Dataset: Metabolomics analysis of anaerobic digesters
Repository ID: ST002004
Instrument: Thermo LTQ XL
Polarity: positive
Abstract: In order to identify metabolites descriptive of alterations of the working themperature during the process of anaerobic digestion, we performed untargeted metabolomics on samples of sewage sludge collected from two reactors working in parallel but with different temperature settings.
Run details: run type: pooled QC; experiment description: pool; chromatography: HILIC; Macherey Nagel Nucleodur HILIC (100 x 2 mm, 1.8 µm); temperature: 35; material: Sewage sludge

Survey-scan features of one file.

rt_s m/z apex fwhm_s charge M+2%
118 60.044 2.3e5 4 - -
119 74.096 7.5e4 13 - -
119 240.152 1.5e4 50 - -
119 81.988 1.4e4 10 - -
119 261.130 1.1e4 75 - -
119 59.060 2.4e5 14 - -
119 301.205 1.1e4 23 - -
120 242.284 3.8e4 52 1 -
121 526.430 1.4e4 15 - -
121 101.071 9.9e3 12 - -
122 266.124 3.4e4 33 - -
122 731.998 8.0e3 15 - -
123 79.989 3.0e5 6 - -
123 199.180 1.1e4 49 - -
123 285.032 8.6e3 12 - -
123 95.060 8.3e3 7 - -
124 88.063 1.5e4 24 - -
125 257.178 1.3e4 17 - -
125 502.373 9.4e3 98 - -
125 101.071 8.0e3 7 - -
126 60.044 2.6e5 8 - -
130 60.044 2.5e5 7 - -
132 136.061 3.9e4 26 - -
132 285.033 8.8e3 14 - -
134 88.063 1.1e4 8 - -
135 81.044 9.2e3 66 - -
136 239.149 1.9e5 83 - -
136 164.110 1.6e5 4 - -
137 59.060 2.4e5 3 1 -
137 254.159 5.3e4 74 - -
137 391.284 8.5e3 49 - -
137 158.153 7.9e3 62 - -
138 256.175 9.5e4 83 - -
140 496.419 9.2e3 32 - -
142 79.989 3.4e5 12 1 4
142 60.044 2.6e5 6 - -
142 219.122 3.3e4 60 - -
142 114.091 1.0e4 15 - -
142 59.060 2.5e5 12 - -
142 164.110 1.8e5 10 - -
147 60.044 2.6e5 6 - -
147 272.170 8.0e3 27 - -
148 165.113 9.9e3 6 - -
149 64.015 7.8e4 45 - -
150 122.096 1.1e4 21 - -
151 88.063 1.1e4 16 - -
152 60.044 2.6e5 6 - -
153 79.989 3.3e5 3 - -
153 59.060 2.4e5 11 - -
153 164.110 1.9e5 16 1 -
153 82.052 1.2e4 10 - -
153 733.997 9.7e3 26 - -
153 60.044 2.2e5 5 - -
154 79.989 3.4e5 13 - -
154 137.045 2.9e5 10 - -
154 81.988 1.1e4 17 - -
154 380.336 7.8e3 17 - -
158 59.060 2.3e5 4 - -
160 287.116 1.2e4 7 - -
161 88.063 1.2e4 17 - -
163 59.060 2.4e5 5 - -
163 252.103 7.7e3 21 - -
164 136.061 1.1e5 14 - -
164 275.277 3.0e4 30 - -
164 327.201 7.8e3 14 - -
165 712.067 1.1e4 29 - -
166 227.175 3.2e4 39 - -
166 305.157 9.3e3 18 - -
166 660.046 8.3e3 10 - -
167 114.091 1.2e4 13 - -
169 424.363 1.0e4 25 - -
170 59.060 2.4e5 12 - -
170 452.394 8.2e3 41 - -
171 83.060 3.9e4 24 - -
171 287.116 1.7e4 10 - -
171 290.268 1.0e4 16 - -
171 716.060 9.8e3 36 - -
174 300.201 1.0e5 112 - -
174 287.116 1.7e4 5 - -
175 59.060 1.8e5 9 - -
176 123.092 1.3e4 16 - -
176 286.120 8.7e3 22 - -
176 378.321 8.2e3 21 - -
176 196.067 7.8e3 22 - -
177 88.075 2.2e5 16 - -
177 283.175 3.9e4 113 - -
179 267.046 1.1e4 19 - -
179 252.121 8.6e3 7 - -
180 214.016 1.2e4 16 - -
180 254.116 9.8e3 9 - -
181 60.044 1.8e5 7 - -
182 252.113 3.3e4 11 - -
182 130.086 9.4e3 55 - -
184 196.027 9.4e3 60 - -
185 181.027 2.6e4 19 - -
185 268.096 1.4e4 18 - -
186 69.044 1.2e5 9 - -
186 254.113 1.3e4 25 - -
187 252.096 1.4e4 20 - -
187 179.972 7.7e3 5 - -
188 79.989 2.5e5 7 - -
188 59.060 1.3e5 7 - -
188 287.116 3.8e4 12 - -
188 252.104 3.1e4 11 - -
188 252.051 7.8e3 21 - -
188 252.100 2.0e4 9 - -
189 148.096 6.3e4 32 - -
189 252.102 4.6e4 11 - -
190 145.097 7.5e4 27 - -
190 81.987 1.4e4 15 - -
190 165.113 8.1e3 26 - -
191 388.147 1.4e4 83 - -
191 137.050 1.3e4 6 - -
192 88.075 3.5e5 10 - -
192 253.106 4.3e4 21 - -
192 128.070 2.1e4 18 - -
192 270.107 1.0e4 18 - -
193 79.989 2.9e5 7 - -
193 252.123 9.1e3 20 - -
194 60.044 2.3e5 13 - -
194 290.268 9.4e3 30 - -
195 287.117 4.0e4 23 - -
195 138.042 2.2e4 15 - -
196 59.060 1.3e5 8 - -
196 252.122 1.3e4 24 - -
197 269.107 2.1e5 45 - -
197 64.015 1.3e5 7 - -
197 252.116 2.0e4 20 - -
197 157.993 1.5e4 27 - -
198 553.209 1.1e4 25 - -
198 404.142 9.0e3 21 - -
198 141.032 9.0e3 47 - -
199 252.114 4.4e4 27 - -
199 268.109 3.3e4 31 - -
200 79.989 3.0e5 5 - -
200 69.044 2.7e5 14 - -
200 252.105 3.7e4 11 - -
201 60.044 2.4e5 3 - -
201 179.972 1.7e4 32 - -
201 266.088 1.1e4 21 - -
201 270.110 8.3e3 13 - -
202 79.989 2.5e5 6 - -
202 118.086 9.6e3 31 - -
204 64.015 1.4e5 7 - -
204 246.206 9.7e3 27 - -
205 273.084 1.5e4 49 - -
205 252.117 1.2e4 7 - -
206 199.038 9.8e3 45 - -
206 114.091 9.3e3 7 - -
207 268.091 8.1e3 29 - -
207 175.020 7.7e3 9 - -
208 268.111 2.0e4 22 - -
208 268.093 1.3e4 10 - -
208 268.118 9.1e3 25 - -
208 321.131 8.4e3 34 - -
209 60.044 2.2e5 6 - -
209 137.064 1.4e4 10 - -
210 69.044 3.1e5 14 - -
210 136.063 1.4e4 6 - -
210 137.092 1.1e4 25 - -
212 217.154 8.6e3 23 - -
214 60.044 2.5e5 7 - -
214 458.350 8.7e3 19 1 -
214 175.001 2.7e4 55 - -
214 520.189 8.7e3 21 - -
216 79.989 3.3e5 16 - -
216 287.116 5.1e4 12 - -
216 137.041 1.8e4 15 - -
219 159.043 1.1e5 118 - -
221 60.044 2.4e5 11 1 -
221 163.017 3.4e4 43 - -
222 164.110 1.1e5 12 - -
223 203.139 1.2e4 29 - -
224 224.114 2.2e4 52 - -
224 137.022 1.1e4 27 - -
224 137.092 1.0e4 14 - -
225 137.068 9.9e3 18 - -
226 69.044 3.1e5 9 - -
226 138.049 1.9e5 6 - -
226 111.066 1.4e4 16 - -
227 137.058 9.5e3 12 - -
228 272.100 2.3e4 49 1 -
228 140.081 1.0e4 17 - -
229 254.096 1.5e4 52 - -
230 231.170 1.4e4 56 - -
231 213.054 1.6e4 18 - -
232 83.060 3.0e4 69 - -
232 252.114 1.2e4 6 - -
232 432.281 1.0e4 8 - -
233 138.042 3.3e4 62 - -
234 79.989 2.3e5 7 1 7
235 291.049 3.3e4 60 - -
235 263.009 9.3e3 26 - -
235 359.069 8.3e3 22 - -
236 59.060 1.3e5 51 - -
237 79.989 3.6e5 11 - -
237 69.044 3.5e5 6 - -
237 60.044 2.5e5 15 - -
237 164.110 1.1e5 23 - -
238 225.054 6.6e4 139 - -
